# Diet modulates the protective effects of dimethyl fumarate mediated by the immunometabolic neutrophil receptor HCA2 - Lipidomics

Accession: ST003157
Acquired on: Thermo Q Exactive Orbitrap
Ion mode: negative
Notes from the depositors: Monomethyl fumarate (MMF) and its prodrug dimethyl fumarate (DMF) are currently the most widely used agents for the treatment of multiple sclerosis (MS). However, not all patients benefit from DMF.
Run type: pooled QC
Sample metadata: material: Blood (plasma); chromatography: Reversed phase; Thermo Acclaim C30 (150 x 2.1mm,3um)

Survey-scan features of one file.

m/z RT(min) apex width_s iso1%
672.4507 6.29 6.9e4 11 35
740.4390 6.29 4.0e4 7 -
586.4518 6.32 9.1e4 18 43
819.5296 6.32 4.8e4 7 -
1394.7791 6.32 3.9e4 13 66
750.5372 6.34 6.1e5 11 45
607.4227 6.34 1.8e5 9 44
779.4729 6.34 1.5e5 17 43
767.5289 6.34 4.6e4 15 36
769.5522 6.34 4.4e4 13 42
886.5109 6.34 3.8e4 9 -
597.3938 6.34 3.7e4 9 -
704.5332 6.37 6.1e5 10 43
1534.8493 6.37 2.6e5 9 83
740.5104 6.37 1.2e5 10 54
911.4626 6.37 9.4e4 14 86
1602.8356 6.37 6.1e4 12 -
1356.7650 6.41 3.9e5 11 75
1119.7157 6.41 3.0e5 9 75
817.5042 6.41 1.8e5 12 -
619.4227 6.41 9.6e4 10 42
903.4658 6.41 8.8e4 11 84
1424.7524 6.41 7.2e4 12 70
1234.7421 6.41 6.7e4 11 69
637.4339 6.41 4.7e4 11 -
885.4916 6.41 4.2e4 14 -
1492.7374 6.41 4.1e4 11 78
616.4626 6.44 3.4e5 13 40
555.4635 6.44 2.8e5 11 39
735.5308 6.44 2.2e5 12 46
675.5092 6.44 9.8e4 10 45
1133.6946 6.44 7.3e4 10 72
623.4515 6.44 4.7e4 20 -
803.5185 6.44 4.0e4 10 76
871.5056 6.44 3.8e4 7 -
829.4886 6.47 3.2e5 10 -
738.5091 6.47 1.5e5 10 46
925.5230 6.47 1.4e5 15 45
782.5001 6.47 9.2e4 12 48
1323.7089 6.47 8.7e4 8 63
